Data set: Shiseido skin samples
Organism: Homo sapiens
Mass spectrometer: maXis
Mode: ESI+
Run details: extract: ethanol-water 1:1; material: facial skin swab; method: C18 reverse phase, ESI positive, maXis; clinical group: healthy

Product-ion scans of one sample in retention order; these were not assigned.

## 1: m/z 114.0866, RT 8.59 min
| m/z | rel. int. |
|---|---|
| 95.9534 | 4 |
| 114.0878 | 100 |

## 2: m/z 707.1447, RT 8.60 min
| m/z | rel. int. |
|---|---|
| 269.0085 | 76 |
| 282.0601 | 76 |
| 283.1584 | 63 |
| 311.1396 | 77 |
| 315.1084 | 71 |
| 355.0783 | 81 |
| 371.0939 | 100 |
| 371.1228 | 67 |
| 374.0697 | 73 |
| 374.0978 | 99 |
| 382.8328 | 67 |
| 385.7440 | 86 |
| 391.1099 | 84 |
| 453.2754 | 63 |

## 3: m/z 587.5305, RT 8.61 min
| m/z | rel. int. |
|---|---|
| 107.9644 | 100 |
| 130.0430 | 60 |
| 171.7930 | 15 |
| 175.0736 | 35 |
| 180.8664 | 67 |
| 227.1931 | 56 |
| 299.0603 | 56 |
| 376.9476 | 23 |
| 379.8249 | 18 |
| 405.0941 | 49 |
| 419.3006 | 51 |
| 508.6857 | 23 |
| 562.9092 | 31 |

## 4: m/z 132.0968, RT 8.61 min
| m/z | rel. int. |
|---|---|
| 132.1009 | 100 |
| 132.1312 | 14 |

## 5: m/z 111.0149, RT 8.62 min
| m/z | rel. int. |
|---|---|
| 106.0237 | 56 |
| 109.0164 | 100 |

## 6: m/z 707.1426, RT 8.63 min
| m/z | rel. int. |
|---|---|
| 203.1107 | 57 |
| 241.8846 | 73 |
| 244.0381 | 53 |
| 256.0659 | 67 |
| 268.9911 | 58 |
| 286.0092 | 48 |
| 356.0719 | 48 |
| 361.0340 | 48 |
| 371.1064 | 51 |
| 372.1027 | 53 |
| 506.3512 | 85 |
| 579.4138 | 67 |
| 584.7050 | 58 |
| 699.1091 | 100 |

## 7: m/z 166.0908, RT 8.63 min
| m/z | rel. int. |
|---|---|
| 124.0883 | 100 |

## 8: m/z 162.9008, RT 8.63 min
| m/z | rel. int. |
|---|---|
| 162.0999 | 100 |
| 162.9058 | 57 |
| 163.0970 | 33 |

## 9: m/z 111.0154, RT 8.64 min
| m/z | rel. int. |
|---|---|
| 97.0093 | 89 |
| 100.0129 | 69 |
| 109.0164 | 100 |

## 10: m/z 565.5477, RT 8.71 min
| m/z | rel. int. |
|---|---|
| 281.2975 | 31 |
| 282.2789 | 93 |
| 283.2837 | 20 |
| 299.3069 | 24 |
| 306.1767 | 4 |
| 309.3247 | 21 |
| 310.3092 | 100 |
| 311.3168 | 24 |
| 327.3323 | 25 |
| 328.3401 | 8 |
| 399.0159 | 5 |
| 547.5537 | 6 |
| 562.1366 | 5 |
| 564.0468 | 4 |

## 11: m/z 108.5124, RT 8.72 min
| m/z | rel. int. |
|---|---|
| 99.5109 | 100 |

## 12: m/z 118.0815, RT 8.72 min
| m/z | rel. int. |
|---|---|
| 118.0868 | 100 |
| 118.1074 | 11 |

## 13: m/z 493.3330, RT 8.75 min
| m/z | rel. int. |
|---|---|
| 97.0992 | 16 |
| 99.1204 | 18 |
| 127.1070 | 16 |
| 132.8617 | 3 |
| 139.1450 | 15 |
| 162.9051 | 8 |
| 239.9568 | 10 |
| 327.2578 | 100 |
| 328.2592 | 18 |
| 346.9112 | 11 |
| 398.7681 | 8 |
| 475.4038 | 11 |
| 490.3060 | 10 |
| 491.3282 | 8 |

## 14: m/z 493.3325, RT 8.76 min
| m/z | rel. int. |
|---|---|
| 127.0724 | 17 |
| 127.1234 | 27 |
| 148.1156 | 24 |
| 158.9650 | 26 |
| 190.8971 | 26 |
| 300.8850 | 37 |
| 327.2513 | 100 |
| 328.2693 | 31 |
| 356.0731 | 22 |
| 358.9536 | 17 |
| 376.8893 | 18 |
| 377.2650 | 17 |
| 425.1003 | 38 |
| 465.7794 | 21 |

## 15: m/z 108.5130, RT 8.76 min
| m/z | rel. int. |
|---|---|
| 108.0381 | 77 |
| 108.0829 | 100 |

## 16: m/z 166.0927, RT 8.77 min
| m/z | rel. int. |
|---|---|
| 123.1000 | 20 |
| 149.0801 | 11 |
| 166.0961 | 100 |

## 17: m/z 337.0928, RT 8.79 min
| m/z | rel. int. |
|---|---|
| 111.1119 | 74 |
| 125.0179 | 84 |
| 140.0683 | 87 |
| 203.0153 | 20 |
| 212.1126 | 100 |
| 284.3314 | 12 |
| 318.9138 | 78 |
| 319.2265 | 63 |
| 335.2113 | 41 |

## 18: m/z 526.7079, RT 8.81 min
| m/z | rel. int. |
|---|---|
| 190.9014 | 100 |
| 206.9197 | 31 |
| 209.9083 | 29 |
| 219.0582 | 29 |
| 234.1141 | 19 |
| 243.9425 | 19 |
| 255.2314 | 21 |
| 268.1690 | 30 |
| 342.7657 | 33 |
| 370.8918 | 21 |
| 372.7784 | 19 |
| 381.3300 | 29 |
| 394.9306 | 30 |
| 429.4106 | 21 |

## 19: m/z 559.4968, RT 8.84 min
| m/z | rel. int. |
|---|---|
| 83.0840 | 99 |
| 189.0524 | 100 |
| 243.9231 | 76 |
| 288.0125 | 72 |
| 290.8233 | 73 |
| 321.1468 | 34 |
| 329.0933 | 85 |
| 340.8001 | 32 |
| 346.2884 | 21 |
| 352.8030 | 51 |
| 374.1034 | 61 |
| 412.4395 | 69 |
| 485.2732 | 84 |
| 508.0498 | 36 |

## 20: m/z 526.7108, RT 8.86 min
| m/z | rel. int. |
|---|---|
| 82.8721 | 3 |
| 82.9409 | 23 |
| 87.9410 | 17 |
| 190.9003 | 100 |
| 191.0864 | 5 |
| 208.9095 | 32 |
| 265.1661 | 4 |
| 281.2522 | 15 |
| 309.0886 | 4 |
| 432.0594 | 4 |
| 455.3068 | 23 |
| 465.3557 | 4 |
| 471.2108 | 18 |
| 524.9998 | 14 |

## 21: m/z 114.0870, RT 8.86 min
| m/z | rel. int. |
|---|---|
| 81.5477 | 100 |

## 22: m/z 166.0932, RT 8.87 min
| m/z | rel. int. |
|---|---|
| 106.0651 | 14 |
| 124.0833 | 100 |
| 125.0721 | 21 |
| 125.0872 | 33 |

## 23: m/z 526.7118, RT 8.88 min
| m/z | rel. int. |
|---|---|
| 175.1335 | 17 |
| 189.0608 | 15 |
| 190.9030 | 100 |
| 208.9110 | 39 |
| 221.0265 | 11 |
| 256.0748 | 20 |
| 358.1943 | 13 |
| 358.7506 | 15 |
| 360.9863 | 17 |
| 424.7290 | 18 |
| 505.3753 | 18 |
| 524.3922 | 7 |
| 525.1976 | 16 |

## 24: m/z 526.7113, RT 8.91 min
| m/z | rel. int. |
|---|---|
| 190.8994 | 100 |
| 191.1410 | 8 |
| 192.1877 | 6 |
| 194.1256 | 5 |
| 208.9139 | 28 |
| 209.2666 | 7 |
| 209.9083 | 16 |
| 262.8625 | 16 |
| 269.0007 | 6 |
| 312.8424 | 5 |
| 358.8175 | 20 |
| 428.7412 | 4 |
| 524.3646 | 19 |

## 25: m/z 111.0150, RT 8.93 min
| m/z | rel. int. |
|---|---|
| 92.9446 | 100 |
| 108.8898 | 41 |

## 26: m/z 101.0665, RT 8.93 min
| m/z | rel. int. |
|---|---|
| 101.0708 | 100 |

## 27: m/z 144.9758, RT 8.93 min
| m/z | rel. int. |
|---|---|
| 121.9655 | 100 |

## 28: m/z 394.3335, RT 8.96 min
| m/z | rel. int. |
|---|---|
| 125.0876 | 25 |
| 158.9590 | 38 |
| 181.0166 | 13 |
| 185.9070 | 13 |
| 251.1666 | 42 |
| 322.2527 | 100 |
| 323.2637 | 24 |
| 335.2429 | 10 |
| 337.0992 | 9 |
| 338.0605 | 6 |
| 356.2561 | 11 |
| 378.3144 | 18 |
| 392.2147 | 15 |

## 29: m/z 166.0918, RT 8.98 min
| m/z | rel. int. |
|---|---|
| 123.0852 | 4 |
| 124.0866 | 100 |
| 125.0892 | 31 |
| 125.1324 | 5 |
| 148.0881 | 32 |

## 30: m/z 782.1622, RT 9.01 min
| m/z | rel. int. |
|---|---|
| 118.0815 | 55 |
| 124.0895 | 58 |
| 175.1292 | 58 |
| 209.1456 | 49 |
| 282.2730 | 48 |
| 299.0582 | 50 |
| 355.0757 | 100 |
| 360.0304 | 83 |
| 371.1294 | 55 |
| 372.1028 | 61 |
| 411.2752 | 54 |
| 566.3303 | 66 |
| 609.3561 | 55 |
| 630.8999 | 49 |
